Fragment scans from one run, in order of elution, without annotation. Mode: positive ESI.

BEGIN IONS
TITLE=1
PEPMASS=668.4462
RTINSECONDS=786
117.0927 9
131.0713 6
133.0840 5
135.1155 5
166.1243 7
210.1250 4
215.1757 5
337.2552 5
339.2718 4
355.2607 7
389.2597 5
391.2306 6
393.2089 5
398.8988 6
409.2601 7
414.3034 12
438.2918 5
447.2851 7
468.3040 5
483.7830 5
496.8296 6
498.2829 4
507.3243 4
543.3271 4
621.4741 5
622.0313 20
665.4473 8
668.4452 100
END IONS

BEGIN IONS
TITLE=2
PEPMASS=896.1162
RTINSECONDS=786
117.0876 5
166.1299 3
175.1277 10
186.1255 4
221.1181 3
302.7063 4
349.2819 4
355.2396 4
389.2355 4
437.2498 4
520.2027 3
582.0421 3
621.3997 4
645.4207 4
679.4548 3
728.4766 4
754.4750 3
841.5764 3
842.1135 4
843.9337 4
854.2969 4
892.2679 4
892.6268 7
893.5567 4
893.6962 5
894.1172 4
894.6116 4
896.1127 100
END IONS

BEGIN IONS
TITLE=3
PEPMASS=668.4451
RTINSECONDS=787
109.1021 8
117.0923 6
131.0895 6
158.0734 6
175.1331 11
177.1105 8
179.1149 6
189.1109 7
232.1458 6
237.2649 6
245.1464 7
355.2635 7
357.2805 7
389.2491 13
390.2516 6
409.2655 6
410.2437 8
410.7592 8
414.3058 10
417.2705 9
420.2478 7
617.4024 6
621.4130 7
622.0293 12
626.4005 6
641.4095 6
666.4122 6
668.4424 100
END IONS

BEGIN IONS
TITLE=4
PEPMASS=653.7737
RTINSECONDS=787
108.0869 11
115.0778 5
117.0889 9
137.1030 5
166.1243 6
175.1324 5
201.1690 7
289.1598 5
313.1997 6
337.2555 6
357.2762 11
362.2205 5
371.2369 6
374.2336 6
389.2462 11
416.2428 5
429.2922 11
438.2783 5
445.2807 6
447.2912 12
448.3180 5
449.2613 8
563.3627 6
621.4257 6
651.4548 12
651.5078 6
651.8759 5
653.7681 100
END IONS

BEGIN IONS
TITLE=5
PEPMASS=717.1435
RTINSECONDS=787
157.1229 11
158.0824 8
169.0536 7
213.1563 7
214.1454 6
231.2020 7
281.2426 8
300.1748 7
323.2738 7
325.2774 6
328.9511 7
331.2074 7
341.2790 15
374.2193 6
414.3051 9
416.3150 14
417.3133 10
431.7738 8
505.3211 7
519.3292 7
523.3044 6
541.3425 6
575.5022 23
576.5037 15
577.5102 7
621.4198 7
714.8120 6
717.1431 100
END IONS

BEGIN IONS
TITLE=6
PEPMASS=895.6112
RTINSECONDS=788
108.0878 2
117.0904 4
134.1052 2
157.1013 4
175.1314 7
179.1121 2
183.1295 2
186.1232 4
189.0835 3
233.1852 3
234.1787 3
307.6744 3
375.2358 3
491.3035 3
505.3488 3
549.3564 3
621.3985 3
665.4423 2
679.4512 3
702.4568 2
778.6826 3
892.5487 2
892.6099 3
892.8694 2
892.9136 7
893.6074 2
893.6812 3
895.6132 100
END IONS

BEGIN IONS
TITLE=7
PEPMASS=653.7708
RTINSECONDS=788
117.0896 5
141.1249 3
161.1340 5
191.1223 4
193.1237 4
215.1772 5
232.1141 4
245.2274 4
278.2444 5
281.2491 5
289.2139 4
299.2573 4
357.1936 4
357.2730 18
373.2286 4
375.2313 4
389.2452 4
403.2669 4
447.2925 5
484.8032 4
505.3292 4
519.8575 4
547.3516 4
549.3450 4
563.3751 4
651.1799 4
651.4528 14
653.7706 100
END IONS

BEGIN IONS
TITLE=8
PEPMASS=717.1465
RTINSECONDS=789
117.0939 19
133.0813 11
175.1345 16
226.1463 8
282.2804 10
308.2903 11
323.2656 12
341.2840 9
410.0494 10
416.3112 12
417.3129 8
437.2538 8
488.3063 9
505.3264 7
529.9846 8
549.3556 8
563.3727 8
564.3778 7
575.5088 23
628.3942 10
696.9660 9
701.4778 8
713.5335 7
714.5035 10
715.1436 12
715.4752 13
717.1399 100
END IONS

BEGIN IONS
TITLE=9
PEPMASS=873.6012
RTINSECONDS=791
115.0777 2
117.0897 2
118.0962 2
157.1230 3
166.1310 3
175.1321 6
233.1729 4
279.2324 2
291.2134 2
349.2567 2
389.2509 2
429.2788 2
436.7339 2
447.2864 3
470.2736 2
505.3344 3
525.2853 2
563.3729 2
564.3881 3
621.4118 3
665.9267 2
679.4606 3
737.4920 2
823.3798 2
854.5468 2
855.5983 2
871.5796 3
873.5979 100
END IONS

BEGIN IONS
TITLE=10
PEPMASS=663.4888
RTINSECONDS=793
128.0303 6
157.0969 4
175.1319 7
179.1121 4
334.2331 5
403.2400 4
410.2595 5
421.2612 15
422.2654 9
429.2960 4
431.2858 5
432.2767 5
438.2864 4
463.2906 4
482.3159 6
503.3166 4
530.4484 4
545.3652 7
558.3062 4
576.4588 13
577.4621 8
579.3466 4
620.4091 4
636.0856 4
645.4857 6
660.4872 4
660.6801 5
663.4860 100
END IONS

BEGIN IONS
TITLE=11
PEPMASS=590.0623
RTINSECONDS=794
115.0757 8
121.1062 5
157.0980 5
157.1189 7
175.0681 5
177.0529 8
203.1419 5
204.0818 5
232.1086 5
322.7039 5
331.2124 6
351.2148 5
380.7499 5
389.2445 16
390.2484 6
405.9290 5
419.2487 7
438.2881 5
447.2924 12
448.2948 5
505.3460 7
552.3731 5
563.3606 5
572.5215 5
575.5876 6
587.0460 5
588.4202 9
590.0643 100
END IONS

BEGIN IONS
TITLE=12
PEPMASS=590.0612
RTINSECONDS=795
123.0191 5
135.1166 6
174.0741 8
247.0508 5
292.1489 5
313.1991 4
322.1892 4
331.2122 11
351.2266 5
366.2388 5
367.2297 4
371.2431 4
389.2569 6
399.4910 4
433.2636 6
445.7674 4
447.2988 10
448.2840 4
467.8079 5
481.2309 5
505.3368 7
516.3332 5
525.3444 5
532.2227 5
533.3298 4
585.7495 7
588.0522 6
590.0626 100
END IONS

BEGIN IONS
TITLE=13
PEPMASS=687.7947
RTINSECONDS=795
116.0805 6
117.0941 8
149.1305 5
157.1202 6
175.1334 6
199.0974 6
255.1523 5
338.2611 6
357.2752 7
377.2223 5
389.2468 5
391.2320 5
414.2938 5
429.3026 6
431.2760 6
447.2899 7
468.2971 5
491.2793 5
496.3195 6
497.3057 5
505.3351 5
563.3801 7
667.4319 5
679.4615 6
681.4371 5
686.2009 7
687.7912 100
END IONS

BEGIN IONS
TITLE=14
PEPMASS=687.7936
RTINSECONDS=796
117.0903 4
174.0688 5
194.9972 4
273.1633 5
347.1983 7
355.2674 5
358.2904 4
371.2421 4
377.2261 5
381.2278 4
427.7510 4
439.2851 6
446.2751 5
447.2877 4
467.3064 4
597.3641 4
601.3962 4
621.4185 4
622.4366 4
679.4579 4
680.4741 4
685.1268 4
685.9463 4
686.1924 7
687.7924 100
END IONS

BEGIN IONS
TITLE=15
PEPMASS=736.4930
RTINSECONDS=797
108.0873 7
117.0930 5
144.0753 3
145.0936 4
175.1303 5
186.1185 5
198.0766 3
304.1796 5
337.2523 4
367.2108 4
373.2254 4
380.2486 5
389.2521 5
436.2876 4
454.2891 4
461.2821 4
464.2721 4
578.0319 4
583.9015 5
632.0264 3
680.4518 4
718.5374 5
730.0565 4
733.5378 7
733.9776 4
734.5289 24
734.9873 4
736.4930 100
END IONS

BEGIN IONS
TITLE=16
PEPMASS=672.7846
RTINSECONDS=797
117.0907 5
133.1052 5
163.1500 7
175.1346 10
215.1743 5
245.2269 5
247.2393 6
265.2520 5
283.2635 5
299.2524 6
309.2579 6
310.2597 5
337.2545 8
339.2799 5
355.2617 15
357.2777 49
358.2811 7
375.2339 5
389.2615 9
439.2621 5
525.3517 6
563.3546 7
621.4150 8
669.4570 6
669.9689 6
670.4462 6
670.7943 5
672.7820 100
END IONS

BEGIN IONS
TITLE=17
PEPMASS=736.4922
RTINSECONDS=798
108.0837 7
117.0899 8
159.1387 7
175.1362 7
184.0719 5
186.1178 6
304.2664 7
349.1768 6
351.7336 4
429.2905 5
436.2710 5
453.2710 4
457.2874 5
463.2544 6
464.2777 4
533.3300 5
540.3390 4
571.3223 4
581.3282 6
620.4424 4
664.9871 4
667.4062 5
677.4442 5
697.4297 7
711.7501 4
733.9888 7
734.5245 19
736.4911 100
END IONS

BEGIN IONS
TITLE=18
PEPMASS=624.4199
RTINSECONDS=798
393.9698 3
415.9706 2
455.9859 3
475.9942 3
477.9887 4
540.0043 12
541.0081 2
558.0160 5
622.0283 100
624.4189 6
END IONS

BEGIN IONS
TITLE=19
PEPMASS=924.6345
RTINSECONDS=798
137.1090 3
157.1255 4
166.1269 3
175.1313 7
179.1122 3
233.1702 4
273.1821 3
291.2143 4
302.2182 3
337.2718 3
360.7448 3
607.3927 3
616.7202 3
621.4069 5
655.4701 3
665.4229 3
679.4521 3
721.8364 3
796.5641 4
819.1876 3
839.5743 4
872.5756 4
897.6066 4
918.0579 3
922.0121 4
922.6624 4
923.0285 3
924.6343 100
END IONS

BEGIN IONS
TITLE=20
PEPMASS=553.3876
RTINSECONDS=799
262.2472 2
263.1958 11
264.1976 4
264.2678 2
266.2832 3
312.1679 3
313.1791 100
314.1823 20
315.1816 2
520.4974 3
536.4995 2
551.2625 2
551.3791 2
553.3858 56
END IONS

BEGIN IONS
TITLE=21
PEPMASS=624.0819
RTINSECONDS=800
393.9684 3
455.9859 2
475.9934 2
477.9871 6
540.0048 12
558.0156 4
622.0281 100
624.0801 5
END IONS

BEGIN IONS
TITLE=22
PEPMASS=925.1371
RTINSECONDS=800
117.0935 4
150.0887 3
157.1291 5
166.1243 3
177.1227 3
179.1148 5
206.1340 3
216.1449 3
279.1560 3
337.2671 3
412.2859 3
433.2606 3
505.3372 4
506.3875 3
532.8521 3
647.1003 3
679.4557 3
688.9401 3
705.4667 3
717.1386 3
724.4921 3
738.5883 3
920.6223 3
921.9921 4
922.6207 4
922.9719 3
923.6290 3
925.1351 100
END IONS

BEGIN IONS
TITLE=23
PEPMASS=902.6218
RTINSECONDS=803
108.0858 2
117.0898 2
145.0482 1
157.1192 2
175.1335 3
179.1201 1
233.1732 2
237.1729 2
331.2006 2
389.2449 2
447.2908 1
505.3303 4
564.3836 1
609.3730 1
616.3840 1
621.4153 2
677.4321 2
679.4600 2
680.4743 2
737.4996 4
738.4863 1
738.5276 2
795.5536 4
836.5760 2
848.2156 1
879.2331 1
900.5840 2
902.6202 100
END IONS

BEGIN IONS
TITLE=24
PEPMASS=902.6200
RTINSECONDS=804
115.0757 1
118.0983 1
157.1216 2
175.1339 3
186.1248 2
233.1729 2
250.1196 1
298.1631 1
321.2362 1
381.2472 2
389.2498 2
447.2826 2
505.3354 3
563.3759 2
565.3677 1
621.4141 3
622.4324 1
623.4478 1
661.4488 2
677.4631 1
679.4598 2
680.4419 2
737.4847 2
795.5373 3
851.5648 1
900.5283 1
900.8663 1
902.6208 100
END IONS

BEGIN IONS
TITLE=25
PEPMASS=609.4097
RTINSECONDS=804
162.0910 2
206.1369 2
224.1737 2
302.2112 2
313.1965 2
321.2356 5
329.2022 2
331.2158 4
351.2189 3
357.2303 2
380.2459 3
387.2415 3
389.2572 3
409.2622 4
409.7949 3
429.2729 3
447.2803 5
458.3130 3
487.3200 2
545.8534 3
563.3867 6
607.4006 3
609.4083 100
END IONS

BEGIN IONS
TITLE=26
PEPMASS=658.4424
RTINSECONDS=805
133.0895 8
145.0633 8
163.0706 7
186.1270 6
187.1482 6
233.1726 7
266.2486 6
280.2682 14
298.2782 6
308.2611 6
326.2780 6
357.2822 8
358.2799 6
358.3032 8
363.2513 5
388.2465 6
429.2772 6
445.2637 6
447.2861 5
467.3001 13
485.3111 7
498.2592 9
506.3332 7
637.4325 6
656.4163 12
656.5488 7
656.6730 7
658.4395 100
END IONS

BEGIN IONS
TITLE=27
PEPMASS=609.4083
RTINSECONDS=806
108.0887 14
135.1226 12
145.1080 12
148.1128 12
151.1071 12
163.1518 12
166.0985 13
175.1358 13
195.1464 15
201.1357 12
203.0846 13
204.0942 13
235.1603 18
263.1326 14
309.1562 12
338.2380 13
357.0760 13
372.3387 12
389.2592 18
409.2517 18
411.2632 12
466.3727 13
505.3430 19
514.2458 14
551.3630 13
555.4127 12
563.3611 16
609.4106 100
END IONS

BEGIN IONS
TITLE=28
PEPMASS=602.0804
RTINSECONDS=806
107.0516 24
117.0913 30
175.1384 32
176.1334 28
233.1777 25
255.1522 26
321.2392 100
323.2502 38
331.2097 22
351.2335 35
355.2564 23
371.2472 27
380.7481 21
389.2426 42
409.2618 21
409.7587 27
438.2793 21
438.7935 30
447.1764 27
447.2951 25
467.3033 34
495.3219 21
496.3222 26
505.3435 22
554.3688 21
563.3724 36
599.4674 26
600.4670 33
END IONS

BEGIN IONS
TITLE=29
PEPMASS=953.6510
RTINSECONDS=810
117.0918 7
132.0892 4
157.1003 4
157.1222 6
235.1632 5
249.0943 4
255.1713 5
299.2290 5
389.2505 4
445.2800 4
447.2518 4
447.2965 5
539.4041 4
552.2695 5
563.2018 5
564.3720 6
663.9088 4
679.4908 5
685.4438 4
738.8091 4
781.5260 5
783.5042 4
795.5209 8
796.8470 4
873.0641 4
901.5784 5
951.7086 5
953.6509 100
END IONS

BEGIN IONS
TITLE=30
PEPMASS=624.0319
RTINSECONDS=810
393.9690 3
455.9859 3
475.9897 2
477.9893 5
540.0044 12
558.0153 4
622.0282 100
624.0311 2
END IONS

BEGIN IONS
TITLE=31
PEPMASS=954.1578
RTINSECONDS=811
115.0833 4
157.1241 5
180.1042 5
186.1230 5
249.0504 5
264.1816 5
309.2296 5
324.2105 5
375.2350 5
389.2630 5
434.2746 8
447.2878 5
483.8217 5
527.3255 6
609.4362 5
621.4291 5
665.4349 7
679.4622 12
712.7743 5
795.5769 5
842.4936 5
873.5955 7
898.6082 5
902.2661 5
950.6013 6
952.1728 5
952.6497 5
954.1571 100
END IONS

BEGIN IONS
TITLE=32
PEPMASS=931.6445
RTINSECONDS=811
103.0779 3
108.0823 3
115.0855 3
117.0893 5
157.1195 6
159.1401 3
175.1328 11
195.1491 3
215.1715 3
233.1745 3
262.1971 3
291.2186 3
371.2411 4
447.2967 5
463.2901 3
499.3045 3
605.9627 3
607.3793 3
621.4219 5
737.5085 4
739.5669 3
741.1697 4
795.5483 5
827.4783 3
853.5806 5
882.5458 3
911.6091 3
931.6368 100
END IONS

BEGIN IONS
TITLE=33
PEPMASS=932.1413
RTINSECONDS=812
108.0836 2
117.0915 3
146.1046 2
157.1194 4
159.1384 3
175.1377 6
186.1143 5
187.1208 2
200.0926 2
201.1273 2
264.1827 3
273.7007 3
319.8285 2
503.3193 2
621.4127 3
679.4477 2
680.4583 2
727.1388 2
792.7622 2
796.5410 3
853.6086 2
872.2413 3
882.2384 3
920.1021 2
929.6874 2
930.2984 3
930.5147 3
932.1392 100
END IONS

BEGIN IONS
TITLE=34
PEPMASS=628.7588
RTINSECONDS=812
108.0852 23
117.0920 11
157.1234 7
166.1260 5
175.1332 11
186.1242 10
215.1470 5
233.1692 9
291.2222 9
302.2940 5
313.1934 7
317.2026 6
371.2379 6
375.2390 7
380.2383 10
389.2455 9
429.2651 5
447.2913 6
467.3098 8
491.3189 9
492.3192 7
505.3275 9
554.3594 5
561.3579 7
563.3759 9
587.4602 6
621.4124 7
628.7549 100
END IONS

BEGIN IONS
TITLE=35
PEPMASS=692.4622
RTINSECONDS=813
117.0920 7
118.0593 5
144.0741 5
175.1334 8
233.1714 7
253.1501 6
306.1645 5
321.2357 7
381.7405 5
391.2177 6
409.2434 8
424.2755 5
467.2863 5
503.3356 6
504.3825 6
504.8364 6
507.9287 5
512.3127 9
563.3771 7
587.3610 6
600.3857 7
603.4025 5
650.4283 9
679.4705 6
689.4973 6
689.5344 6
690.4926 9
692.4655 100
END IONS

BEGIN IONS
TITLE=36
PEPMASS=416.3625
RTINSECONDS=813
122.0725 4
123.0792 4
135.0804 2
138.0672 2
150.0674 17
151.0756 100
152.0795 16
163.1100 3
164.0824 5
165.0900 2
177.0901 10
191.1069 21
192.1098 5
205.1199 5
416.3628 24
END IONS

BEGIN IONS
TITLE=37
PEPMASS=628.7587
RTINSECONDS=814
55.9421 4
131.0990 3
149.0810 4
157.1041 7
166.1256 7
175.0864 3
175.1280 6
206.1377 5
249.0581 5
331.1948 4
331.2181 4
349.2666 4
371.2460 4
380.2502 4
380.7536 4
389.2421 5
409.2591 4
409.2731 3
409.7801 4
447.2980 8
448.2957 4
496.3162 5
505.3353 11
506.3327 5
563.3709 3
621.4178 7
627.1272 5
628.7563 100
END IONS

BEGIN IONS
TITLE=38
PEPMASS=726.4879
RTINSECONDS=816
108.0884 4
115.0770 5
117.0922 7
157.1222 5
165.0929 5
175.1290 6
177.1087 5
186.1221 6
187.1290 6
233.1722 7
345.1913 6
351.2262 7
352.2299 4
419.2647 4
424.2664 4
433.2949 5
505.3389 5
526.8369 7
542.3482 5
563.3656 6
578.3951 4
619.3954 6
680.0153 4
681.4230 4
683.9913 4
721.5311 4
724.5302 5
726.4838 100
END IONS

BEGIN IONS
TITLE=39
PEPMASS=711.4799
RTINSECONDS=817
157.1229 6
175.1307 11
293.1803 5
348.2779 5
375.2308 6
380.2477 6
388.2352 8
389.2426 11
401.2508 5
413.2340 5
414.3225 6
433.2805 5
437.8528 5
449.2722 11
455.3185 7
505.3316 7
507.2948 5
562.3658 10
563.3709 9
576.4171 5
605.4141 6
606.8958 5
680.4595 5
707.8137 8
708.1411 7
708.4794 8
709.5379 7
711.4786 100
END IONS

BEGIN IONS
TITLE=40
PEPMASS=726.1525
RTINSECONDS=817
115.0744 6
117.1119 5
133.0815 7
157.1255 8
165.0914 10
234.1755 5
255.1505 6
273.1893 5
333.1947 6
334.3983 5
389.2558 6
391.2270 5
439.2830 7
447.2849 7
449.2675 8
467.7989 7
468.7981 12
475.8438 5
476.9211 5
482.3086 6
496.3094 6
518.9953 5
525.8549 7
552.3538 5
623.3979 8
684.4146 5
723.1301 5
726.1489 100
END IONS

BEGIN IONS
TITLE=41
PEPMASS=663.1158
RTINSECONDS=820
115.0770 5
157.1254 4
159.1159 5
167.1364 5
171.1201 5
175.1304 6
186.1212 5
189.1604 4
208.1247 4
225.1641 5
227.1777 5
233.1766 8
265.2514 5
359.3005 5
380.2455 4
389.2360 4
402.7436 4
405.3506 12
406.3512 5
429.2722 4
433.2812 5
467.3042 5
477.3041 5
505.3282 6
534.3508 4
563.3591 4
661.5381 4
663.1140 100
END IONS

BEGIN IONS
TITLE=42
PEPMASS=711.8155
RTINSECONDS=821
117.0862 5
157.1260 4
175.1342 4
186.1185 9
195.1465 5
224.1737 4
273.2159 4
278.1859 6
313.2183 4
347.2020 6
447.2883 4
463.2820 4
533.8448 6
562.3657 5
595.3838 4
605.9094 4
634.4504 4
640.4102 5
666.3990 5
680.4677 4
681.4404 4
693.1254 4
698.3773 4
699.5483 4
707.7998 3
709.1454 4
709.4489 4
711.8113 100
END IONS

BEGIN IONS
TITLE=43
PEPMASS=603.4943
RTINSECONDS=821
137.1157 4
154.0819 3
171.0936 3
172.0921 3
173.1014 6
175.1378 3
318.2044 3
319.2188 4
321.2380 98
322.2395 26
323.2499 12
323.7381 3
324.2520 4
343.2160 3
381.7321 3
408.2139 3
438.2726 3
447.2962 3
447.7872 3
482.3279 3
496.8342 3
520.0166 3
586.4581 4
601.3956 3
601.4687 6
601.6536 5
601.8954 4
603.4931 100
END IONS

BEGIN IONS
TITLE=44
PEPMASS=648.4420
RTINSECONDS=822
115.0763 5
166.1304 4
175.1355 3
195.1541 6
215.1472 4
233.1786 3
313.2009 4
371.2392 4
389.2459 6
433.2771 3
438.2903 6
445.2651 3
448.2961 4
467.3164 4
468.3076 3
505.3324 6
506.3328 4
525.3283 3
526.3486 3
549.3378 3
563.3658 7
621.4127 5
641.9166 3
646.5261 3
646.6196 3
648.4389 100
END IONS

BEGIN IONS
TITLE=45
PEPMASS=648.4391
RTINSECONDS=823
108.0868 3
117.0914 4
137.1063 3
157.1228 2
175.1311 4
186.1228 3
233.1734 3
313.1946 2
351.2339 3
351.7283 3
371.2349 3
380.7384 2
389.2562 3
409.2711 2
429.2790 3
438.7950 2
447.2907 5
467.3092 4
487.3380 4
496.3382 3
497.3170 2
505.3301 3
525.8485 2
563.3768 3
564.3806 2
640.4248 2
645.9392 2
648.4386 100
END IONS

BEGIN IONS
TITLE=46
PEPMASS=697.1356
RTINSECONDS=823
108.0865 3
175.1305 3
177.1112 3
215.1398 3
232.1094 2
233.1736 4
240.1552 2
323.2739 3
324.2727 2
341.2770 4
361.2241 5
389.2408 3
395.2456 2
398.3066 3
409.2637 3
416.3216 7
417.3200 5
445.2693 2
482.8072 3
496.3145 3
574.3896 3
621.4177 3
679.4443 4
680.4466 3
691.5441 2
694.5024 3
695.5193 5
697.1356 100
END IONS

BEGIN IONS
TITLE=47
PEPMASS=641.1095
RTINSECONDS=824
117.0905 40
157.1011 40
157.1211 60
175.1323 40
233.1734 38
357.2790 31
371.2353 30
379.7473 27
380.2473 71
380.7505 46
381.2379 33
389.2466 67
409.2655 74
409.7715 31
410.2672 35
438.2842 73
447.2927 63
466.3053 40
467.3077 100
467.8084 44
496.3284 82
505.3322 55
525.3418 67
525.8477 31
563.3776 32
583.3949 37
621.4149 29
638.1692 30
END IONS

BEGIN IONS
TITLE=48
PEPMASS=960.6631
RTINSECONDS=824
108.0879 3
137.1111 3
157.1080 3
175.1313 6
186.1188 4
219.1691 3
233.1728 3
235.1626 3
389.2492 3
447.2999 3
448.3012 4
505.3383 3
579.3515 3
621.4266 3
737.4984 6
738.4997 4
795.5434 2
796.5659 2
844.5784 2
852.2272 3
854.5756 5
858.2278 3
905.3005 3
911.6248 3
922.5980 3
926.0106 3
949.3204 3
960.6642 100
END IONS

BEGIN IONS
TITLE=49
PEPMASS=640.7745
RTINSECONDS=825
117.0917 46
157.1036 28
157.1189 21
175.1338 47
233.1734 22
313.1966 36
331.2079 60
342.2154 23
351.2198 25
371.2397 25
380.2438 34
380.7420 28
389.2499 51
409.2621 78
409.7681 65
410.2665 22
438.2868 61
438.7890 21
447.2896 100
448.2897 26
467.3058 27
467.8009 40
496.3261 28
505.3286 58
516.8442 22
525.3419 22
525.8555 22
563.3741 29
END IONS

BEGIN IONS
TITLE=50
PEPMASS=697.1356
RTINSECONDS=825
117.0897 6
137.1134 4
155.0790 4
175.1302 12
233.1656 4
337.2031 4
361.2218 4
371.2425 7
389.2440 4
408.7568 4
417.3109 4
419.2686 4
424.2569 5
439.1952 4
445.2788 4
447.2893 5
477.2809 4
521.3333 4
545.3560 5
553.6835 4
593.3779 4
621.4119 5
638.3840 5
647.4394 4
686.4141 4
694.4808 5
695.5090 5
697.1336 100
END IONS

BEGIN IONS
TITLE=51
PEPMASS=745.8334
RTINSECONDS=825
99.0789 5
117.0930 6
165.1611 5
177.1095 6
194.1302 6
195.8031 5
215.1338 5
233.1669 5
255.1494 6
311.2209 5
331.7254 5
336.1842 5
339.2656 5
389.2372 6
389.2612 8
467.3024 5
505.3443 6
516.5820 5
526.3439 5
555.3566 7
620.8983 5
671.9327 7
737.4877 6
740.4750 5
742.8401 7
743.1060 5
743.4641 5
745.8362 100
END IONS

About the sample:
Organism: Homo sapiens
Acquired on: maXis
Material: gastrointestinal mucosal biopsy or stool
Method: aqueous extract, maXis
Dataset: Human dataset
